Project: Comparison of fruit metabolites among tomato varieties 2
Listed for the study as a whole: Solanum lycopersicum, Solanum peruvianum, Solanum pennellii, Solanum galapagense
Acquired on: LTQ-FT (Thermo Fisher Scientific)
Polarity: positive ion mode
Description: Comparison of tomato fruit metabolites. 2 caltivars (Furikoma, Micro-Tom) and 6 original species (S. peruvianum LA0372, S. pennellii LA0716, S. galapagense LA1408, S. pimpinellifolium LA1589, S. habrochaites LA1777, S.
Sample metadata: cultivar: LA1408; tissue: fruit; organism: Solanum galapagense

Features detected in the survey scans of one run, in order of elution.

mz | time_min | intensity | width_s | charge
377.042 | 9.26 | 3.6e4 | 14 | -
438.980 | 9.26 | 2.5e4 | 48 | -
500.048 | 9.26 | 2.3e4 | 33 | -
692.074 | 9.26 | 1.3e4 | 21 | -
1002.941 | 9.26 | 1.3e4 | 64 | -
207.159 | 9.26 | 1.2e4 | 12 | -
793.071 | 9.26 | 6.1e3 | 23 | -
625.275 | 9.26 | 4.4e3 | 16 | -
385.061 | 9.29 | 5.9e4 | 16 | 1
402.088 | 9.29 | 5.8e4 | 12 | 1
423.017 | 9.29 | 4.1e4 | 46 | 1
769.114 | 9.29 | 2.9e4 | 23 | -
601.046 | 9.29 | 2.4e4 | 44 | -
801.307 | 9.29 | 2.0e4 | 80 | -
235.064 | 9.29 | 1.2e4 | 25 | -
1153.167 | 9.29 | 9.5e3 | 19 | -
1249.178 | 9.29 | 6.8e3 | 16 | -
193.034 | 9.32 | 5.8e4 | 10 | -
230.990 | 9.32 | 5.4e4 | 28 | -
404.035 | 9.32 | 2.9e4 | 33 | 2
596.061 | 9.32 | 2.5e4 | 26 | 2
577.088 | 9.32 | 1.9e4 | 26 | -
195.088 | 9.35 | 2.0e4 | 26 | -
437.972 | 9.35 | 1.7e4 | 26 | -
407.043 | 9.35 | 1.3e4 | 39 | -
604.047 | 9.35 | 9.4e3 | 16 | -
607.264 | 9.35 | 4.1e3 | 14 | -
193.034 | 9.38 | 6.2e4 | 11 | -
631.007 | 9.38 | 1.4e4 | 40 | -
599.057 | 9.38 | 1.3e4 | 28 | -
786.141 | 9.38 | 1.1e4 | 33 | -
500.550 | 9.38 | 9.9e3 | 26 | -
253.092 | 9.38 | 6.2e3 | 11 | -
385.054 | 9.41 | 2.8e3 | 12 | -
294.264 | 9.44 | 1.9e4 | 18 | -
1002.440 | 9.44 | 1.2e4 | 40 | 1
236.114 | 9.44 | 4.8e3 | 12 | -
249.206 | 9.47 | 4.2e4 | 21 | -
204.087 | 9.47 | 1.7e4 | 14 | -
409.019 | 9.50 | 4.4e4 | 34 | -
494.066 | 9.50 | 8.9e3 | 60 | -
380.033 | 9.53 | 7.1e4 | 11 | -
230.990 | 9.53 | 4.6e4 | 14 | -
1098.953 | 9.53 | 9.8e3 | 21 | -
407.031 | 9.53 | 6.5e3 | 16 | -
398.053 | 9.56 | 8.3e3 | 25 | -
602.049 | 9.56 | 5.2e3 | 32 | -
1101.661 | 9.59 | 6.7e3 | 20 | -
172.170 | 9.59 | 6.1e3 | 14 | -
249.206 | 9.62 | 4.2e4 | 14 | -
385.061 | 9.62 | 2.8e4 | 21 | -
168.065 | 9.62 | 1.0e4 | 13 | -
604.621 | 9.62 | 7.5e3 | 32 | -
410.022 | 9.62 | 7.2e3 | 23 | -
235.060 | 9.62 | 5.0e3 | 9 | -
163.060 | 9.68 | 1.8e4 | 47 | -
204.087 | 9.68 | 1.8e4 | 115 | -
380.040 | 9.68 | 5.9e3 | 40 | -
230.990 | 9.71 | 3.5e4 | 14 | -
906.427 | 9.71 | 2.8e4 | 70 | 1
540.946 | 9.71 | 1.5e4 | 29 | -
378.038 | 9.74 | 2.2e4 | 293 | -
1118.721 | 9.74 | 8.5e3 | 38 | -
604.955 | 9.74 | 7.9e3 | 11 | -
625.276 | 9.74 | 6.9e3 | 11 | -
378.046 | 9.74 | 4.6e3 | 34 | -
210.062 | 9.77 | 5.7e3 | 11 | -
619.044 | 9.80 | 9.7e3 | 47 | -
281.008 | 9.80 | 7.6e3 | 23 | -
811.437 | 9.80 | 2.9e3 | 13 | -
818.411 | 9.83 | 8.4e3 | 29 | -
589.082 | 9.83 | 6.7e3 | 18 | -
252.217 | 9.85 | 9.7e3 | 59 | -
380.033 | 9.89 | 7.2e4 | 13 | -
1495.778 | 9.89 | 1.2e4 | 14 | -
337.076 | 9.89 | 1.1e4 | 11 | -
193.034 | 9.95 | 5.2e4 | 15 | -
230.990 | 9.95 | 4.0e4 | 6 | -
308.021 | 9.95 | 1.3e4 | 31 | -
381.035 | 9.98 | 1.3e4 | 15 | -
802.310 | 9.98 | 1.1e4 | 43 | -
596.563 | 10.04 | 1.1e4 | 19 | -
256.043 | 10.04 | 9.4e3 | 40 | -
692.576 | 10.04 | 8.2e3 | 14 | -
607.263 | 10.04 | 5.7e3 | 15 | -
402.088 | 10.07 | 5.0e4 | 13 | -
230.990 | 10.07 | 4.6e4 | 23 | -
404.034 | 10.07 | 2.5e4 | 15 | -
376.042 | 10.07 | 1.8e4 | 27 | -
823.034 | 10.07 | 8.4e3 | 27 | -
249.206 | 10.11 | 4.5e4 | 16 | -
596.061 | 10.11 | 3.1e4 | 23 | -
1153.167 | 10.14 | 5.8e4 | 12 | 1
577.088 | 10.14 | 3.7e4 | 14 | -
1249.180 | 10.14 | 3.5e4 | 12 | 2
1153.669 | 10.14 | 3.4e4 | 12 | 2
500.048 | 10.14 | 3.2e4 | 23 | 2
238.092 | 10.14 | 1.7e4 | 21 | -
769.114 | 10.17 | 6.2e4 | 16 | 1
402.088 | 10.17 | 4.8e4 | 16 | -
692.074 | 10.17 | 1.6e4 | 19 | -
700.061 | 10.17 | 9.0e3 | 12 | -
404.536 | 10.17 | 8.0e3 | 23 | -
402.080 | 10.17 | 6.3e3 | 14 | -
577.078 | 10.17 | 6.1e3 | 12 | -
378.046 | 10.17 | 5.7e3 | 29 | -
385.066 | 10.17 | 5.4e3 | 16 | -
210.061 | 10.20 | 8.0e4 | 12 | 1
786.141 | 10.20 | 1.6e4 | 21 | -
599.057 | 10.20 | 1.3e4 | 23 | -
788.088 | 10.20 | 9.8e3 | 16 | -
604.047 | 10.20 | 9.1e3 | 14 | -
1258.193 | 10.20 | 7.1e3 | 8 | -
588.073 | 10.20 | 6.9e3 | 18 | -
438.972 | 10.20 | 4.3e3 | 10 | -
409.019 | 10.27 | 4.6e4 | 25 | 1
294.264 | 10.27 | 1.4e4 | 8 | -
1098.954 | 10.27 | 1.1e4 | 25 | -
222.097 | 10.27 | 4.4e3 | 47 | -
596.073 | 10.27 | 3.6e3 | 12 | -
236.184 | 10.30 | 2.4e4 | 12 | -
906.929 | 10.30 | 2.3e4 | 17 | 2
168.065 | 10.30 | 6.2e3 | 8 | -
207.159 | 10.33 | 1.2e4 | 139 | -
266.232 | 10.40 | 1.5e4 | 13 | -
381.035 | 10.43 | 1.4e4 | 41 | -
589.082 | 10.43 | 6.6e3 | 17 | -
377.047 | 10.43 | 2.8e3 | 21 | -
325.113 | 10.46 | 1.5e4 | 23 | -
168.065 | 10.46 | 9.2e3 | 18 | -
1102.663 | 10.46 | 7.1e3 | 17 | -
198.185 | 10.49 | 1.6e4 | 29 | -
382.029 | 10.52 | 1.1e4 | 136 | -
540.611 | 10.55 | 2.7e4 | 25 | -
294.264 | 10.55 | 2.3e4 | 18 | -
142.097 | 10.55 | 5.7e3 | 20 | -
215.849 | 10.55 | 5.7e3 | 16 | -
249.203 | 10.55 | 3.8e3 | 33 | -
266.232 | 10.58 | 1.8e4 | 9 | 1
539.617 | 10.58 | 8.2e3 | 20 | -
269.811 | 10.58 | 7.6e3 | 22 | -
359.746 | 10.58 | 6.0e3 | 18 | -
380.032 | 10.61 | 7.3e4 | 14 | -
610.273 | 10.61 | 2.5e4 | 230 | 1
170.081 | 10.61 | 1.7e4 | 14 | -
1119.723 | 10.61 | 8.7e3 | 105 | -
250.038 | 10.61 | 4.8e3 | 7 | -
332.134 | 10.64 | 6.2e4 | 14 | 1
195.088 | 10.64 | 1.3e4 | 7 | -
469.353 | 10.64 | 1.1e4 | 16 | -
1146.748 | 10.67 | 9.9e3 | 13 | -
206.101 | 10.67 | 6.8e3 | 11 | -
540.938 | 10.67 | 6.3e3 | 25 | -
811.435 | 10.67 | 5.0e3 | 16 | -
266.232 | 10.69 | 1.9e4 | 11 | -
309.998 | 10.69 | 1.3e4 | 92 | -
348.070 | 10.69 | 9.3e3 | 9 | -
1101.660 | 10.69 | 7.0e3 | 47 | -
279.159 | 10.69 | 5.0e3 | 27 | -
609.289 | 10.73 | 2.1e4 | 14 | -
376.041 | 10.73 | 1.9e4 | 18 | -
195.088 | 10.73 | 1.8e4 | 82 | -
249.206 | 10.76 | 3.8e4 | 41 | -
325.113 | 10.76 | 2.3e4 | 63 | -
206.102 | 10.76 | 2.0e4 | 11 | -
287.221 | 10.76 | 8.3e3 | 35 | -
235.060 | 10.76 | 4.7e3 | 20 | -
294.264 | 10.79 | 2.4e4 | 22 | -
198.185 | 10.79 | 1.3e4 | 11 | -
551.351 | 10.79 | 1.0e4 | 59 | -
168.065 | 10.79 | 9.5e3 | 24 | -
359.749 | 10.79 | 7.5e3 | 35 | -
235.184 | 10.79 | 3.7e3 | 26 | -
540.946 | 10.82 | 2.0e4 | 90 | -
539.623 | 10.82 | 9.3e3 | 29 | -
609.241 | 10.82 | 3.9e3 | 29 | -
239.212 | 10.85 | 6.4e3 | 26 | -
376.042 | 10.88 | 1.9e4 | 8 | -
359.750 | 10.88 | 7.9e3 | 8 | -
379.038 | 10.92 | 4.2e4 | 36 | -
224.186 | 10.92 | 7.1e3 | 43 | -
625.275 | 10.92 | 6.0e3 | 52 | -
810.445 | 10.92 | 3.8e3 | 14 | -
818.912 | 10.95 | 1.2e4 | 120 | -
612.208 | 10.95 | 6.3e3 | 18 | -
381.035 | 10.98 | 1.3e4 | 31 | -
753.064 | 10.98 | 4.2e3 | 14 | -
307.584 | 11.01 | 2.7e4 | 9 | -
308.080 | 11.01 | 1.4e4 | 5 | -
469.345 | 11.03 | 4.4e3 | 21 | -
249.206 | 11.06 | 3.7e4 | 51 | -
294.264 | 11.06 | 2.3e4 | 12 | -
266.232 | 11.06 | 1.8e4 | 18 | -
810.432 | 11.06 | 9.5e3 | 90 | -
470.357 | 11.06 | 5.7e3 | 21 | -
755.062 | 11.09 | 6.8e3 | 18 | -
397.114 | 11.12 | 3.7e4 | 7 | 2
810.375 | 11.12 | 1.1e4 | 84 | -
308.081 | 11.15 | 5.3e4 | 12 | 2
403.096 | 11.15 | 3.2e4 | 15 | 2
